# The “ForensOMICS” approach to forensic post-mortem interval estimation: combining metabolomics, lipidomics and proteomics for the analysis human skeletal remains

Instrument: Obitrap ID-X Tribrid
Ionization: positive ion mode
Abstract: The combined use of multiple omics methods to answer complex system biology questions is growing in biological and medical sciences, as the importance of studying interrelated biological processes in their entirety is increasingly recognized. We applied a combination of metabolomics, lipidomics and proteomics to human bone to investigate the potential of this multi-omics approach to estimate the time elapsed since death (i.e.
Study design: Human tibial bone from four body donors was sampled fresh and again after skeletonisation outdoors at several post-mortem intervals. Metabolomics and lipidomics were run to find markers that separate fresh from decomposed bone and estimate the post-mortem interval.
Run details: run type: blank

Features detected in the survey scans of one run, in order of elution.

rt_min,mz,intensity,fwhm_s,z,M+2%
12.63,585.441,4.6e5,1,-,-
12.63,690.997,4.5e5,1,-,-
12.63,532.385,4.4e5,3,1,96
12.63,448.338,4.3e5,1,-,-
12.63,421.353,4.2e5,1,-,-
12.63,837.090,4.2e5,1,-,-
12.63,453.362,4.1e5,1,-,-
12.63,620.437,4.1e5,7,-,-
12.63,902.628,4.1e5,1,-,-
12.63,668.984,4.1e5,1,-,-
12.63,491.876,4.0e5,3,-,-
12.63,629.467,4.0e5,3,-,-
12.63,699.596,3.9e5,1,-,-
12.63,598.453,3.9e5,1,-,-
12.63,746.526,3.8e5,1,-,-
12.63,594.946,3.8e5,1,-,-
12.63,887.609,3.8e5,1,-,-
12.63,444.333,3.8e5,1,-,-
12.63,864.625,3.8e5,1,-,-
12.63,593.088,3.7e5,5,-,-
12.63,607.764,3.7e5,2,-,-
12.63,612.761,3.6e5,2,-,-
12.63,630.476,3.6e5,1,-,-
12.63,1228.871,3.6e5,1,-,-
12.63,646.971,3.6e5,2,-,-
12.63,1184.845,3.5e5,2,1,-
12.63,673.529,3.5e5,1,-,-
12.63,392.338,3.5e5,2,-,-
12.63,804.567,3.5e5,2,-,-
12.63,598.419,3.4e5,2,-,-
12.63,965.717,3.4e5,2,-,-
12.63,524.452,3.2e5,1,-,-
12.63,524.416,3.2e5,1,-,-
12.63,651.122,3.2e5,3,-,-
12.63,761.546,3.2e5,1,-,-
12.63,504.368,3.2e5,1,-,-
12.63,773.538,3.2e5,1,-,-
12.63,666.467,3.1e5,1,-,-
12.63,835.618,3.1e5,2,-,-
12.63,536.405,3.1e5,1,-,-
12.63,686.505,3.1e5,1,-,-
12.63,700.557,3.1e5,3,1,-
12.63,752.516,3.1e5,1,-,-
12.63,378.331,3.0e5,1,-,-
12.63,440.385,3.0e5,1,-,-
12.63,642.479,3.0e5,2,-,-
12.63,922.667,2.9e5,2,-,-
12.63,665.797,2.9e5,3,-,-
12.63,836.769,2.9e5,11,1,-
12.63,612.505,2.8e5,1,-,-
12.63,909.622,2.8e5,1,2,-
12.63,381.341,2.8e5,1,-,-
12.63,578.747,2.7e5,1,-,-
12.63,520.333,2.7e5,1,-,-
12.63,552.484,2.6e5,2,-,-
12.63,713.010,2.6e5,5,-,-
12.63,480.426,2.6e5,6,-,-
12.63,757.036,2.6e5,3,-,-
12.63,602.474,2.5e5,2,-,-
12.63,586.452,2.5e5,1,-,-
12.63,484.383,2.5e5,2,-,-
12.63,1009.743,2.5e5,2,-,-
12.63,967.663,2.5e5,1,2,-
12.63,487.361,2.5e5,4,-,-
12.63,539.719,2.5e5,1,-,-
12.63,542.426,2.4e5,1,-,-
12.63,966.696,2.4e5,1,-,-
12.63,624.957,2.4e5,2,-,-
12.63,498.400,2.4e5,2,-,-
12.63,705.514,2.2e5,5,-,-
12.63,461.364,2.2e5,3,-,-
12.63,568.479,2.2e5,2,-,-
12.63,622.773,2.1e5,1,-,-
12.63,931.636,2.1e5,4,-,-
12.63,439.346,2.0e5,2,-,-
12.63,364.305,2.0e5,5,-,-
12.63,492.866,1.9e5,3,-,-
12.63,848.631,1.8e5,5,-,-
12.63,485.356,1.8e5,5,-,-
12.63,429.319,1.8e5,7,-,-
12.63,862.674,1.8e5,1,-,-
12.63,745.586,1.8e5,4,-,-
12.63,531.387,1.8e5,1,-,-
12.63,598.489,1.7e5,1,-,-
12.63,507.369,1.7e5,2,-,-
12.65,627.771,1.7e5,1,-,-
12.66,680.807,2.2e5,2,-,-
12.67,651.790,2.0e5,2,-,-
12.68,525.043,2.1e5,2,-,-
12.68,793.565,1.7e5,1,-,-
12.68,946.654,1.7e5,4,-,-
12.68,612.427,2.8e5,2,-,-
12.68,932.638,1.7e5,2,-,-
12.73,826.776,3.0e5,12,-,-
12.75,641.777,1.9e5,3,-,-
12.75,829.725,1.7e5,11,-,-
12.75,854.807,2.1e5,7,-,-
12.76,859.103,1.9e5,2,-,-
12.76,888.612,1.8e5,5,-,-
12.78,569.069,2.4e5,4,-,-
12.78,731.458,1.7e5,5,-,-
12.80,510.366,2.2e5,5,-,-
12.80,487.361,1.7e5,3,-,-
12.84,924.641,2.2e5,2,-,-
12.84,525.043,1.8e5,2,-,-
12.84,930.847,4.3e5,12,-,-
12.84,695.481,1.7e5,3,-,-
12.86,578.747,2.2e5,1,-,-
12.88,850.785,5.4e5,7,1,-
12.89,931.851,3.4e5,6,1,-
12.92,636.446,3.7e5,2,-,-
12.92,680.807,2.8e5,2,-,-
12.93,866.816,4.7e5,16,-,-
12.94,656.788,2.1e5,4,-,-
12.98,583.745,2.1e5,3,-,-
12.98,665.419,2.0e5,2,-,-
12.98,865.595,3.4e5,1,-,-
12.98,1140.818,3.1e5,3,-,-
12.98,729.592,1.9e5,2,-,-
12.99,867.819,2.9e5,6,1,-
12.99,837.090,2.6e5,6,-,-
12.99,514.376,1.7e5,5,-,-
13.02,909.622,2.0e5,4,1,-
13.02,504.368,2.8e5,2,-,-
13.03,924.140,3.5e5,2,-,-
13.03,796.739,2.6e5,1,1,-
13.03,700.628,1.9e5,1,-,-
13.03,525.044,2.0e5,2,-,-
13.03,564.072,1.7e5,9,-,-
13.03,429.319,1.7e5,6,-,-
13.03,932.138,1.7e5,2,-,-
13.06,504.702,2.2e5,6,-,-
13.07,539.719,2.2e5,2,-,-
13.07,801.062,1.7e5,8,-,-
13.08,666.131,2.7e5,4,3,-
13.08,598.086,2.8e5,2,-,-
13.08,1228.870,2.2e5,3,-,-
13.14,509.699,2.7e5,2,-,-
13.15,524.709,3.4e5,2,-,-
13.16,835.619,1.8e5,14,-,-
13.16,602.944,1.7e5,2,-,-
13.18,910.124,2.6e5,4,-,-
13.20,651.456,4.0e5,1,3,-
13.20,598.452,3.7e5,2,1,-
13.20,773.538,3.0e5,2,-,-
13.20,1097.795,3.0e5,2,-,-
13.20,1141.822,2.8e5,4,-,-
13.20,642.479,2.5e5,3,-,-
13.20,876.800,2.5e5,1,-,-
13.20,487.361,2.4e5,5,-,-
13.20,674.502,2.2e5,2,-,-
13.20,835.619,2.2e5,5,-,-
13.20,641.778,2.2e5,1,-,-
13.20,888.612,2.0e5,4,-,-
13.20,473.345,2.0e5,5,-,-
13.20,429.319,1.9e5,4,-,-
13.20,879.648,1.9e5,3,-,-
13.20,505.037,1.9e5,1,-,-
13.20,709.823,1.7e5,1,-,-
13.20,730.532,1.7e5,3,-,-
13.20,550.921,1.7e5,2,-,-
13.20,531.387,1.7e5,5,-,-
13.20,627.437,2.5e5,6,-,-
13.20,665.797,2.4e5,3,-,-
13.25,583.410,3.2e5,4,-,-
13.28,881.835,3.1e5,14,-,-
13.28,685.565,2.3e5,1,-,-
13.29,612.761,3.0e5,4,-,-
13.37,933.866,1.8e5,2,-,-
13.37,903.130,1.7e5,2,-,-
13.38,1018.879,3.6e5,3,1,30
13.38,880.831,4.9e5,15,-,-
13.38,878.816,3.2e5,8,1,-
13.38,904.832,3.2e5,6,1,-
13.38,554.463,2.1e5,2,-,-
13.39,909.620,2.9e5,1,-,-
13.40,967.664,1.8e5,4,-,-
13.42,881.117,2.1e5,1,-,-
13.46,563.738,4.2e5,3,-,-
13.46,656.787,1.8e5,2,-,-
13.46,578.747,1.7e5,1,-,-
13.48,796.739,3.7e5,1,-,-
13.48,824.769,3.6e5,1,-,-
13.48,700.628,1.7e5,1,-,-
13.54,598.086,3.8e5,1,-,-
13.54,583.745,2.0e5,2,-,-
13.55,443.337,3.2e5,1,-,-
13.55,946.153,3.2e5,1,-,-
13.57,642.112,2.0e5,4,-,-
13.58,824.770,4.5e5,1,-,-
13.58,852.800,5.1e5,1,-,-
13.58,733.551,4.9e5,1,1,-
13.58,558.418,4.7e5,1,-,-
13.58,684.562,4.5e5,2,-,-
13.58,817.644,4.4e5,1,-,-
13.58,576.411,4.4e5,2,1,-
13.58,744.583,4.2e5,1,-,-
13.58,700.557,4.1e5,2,-,-
13.58,773.538,4.1e5,1,-,-
13.58,702.500,4.1e5,4,-,-
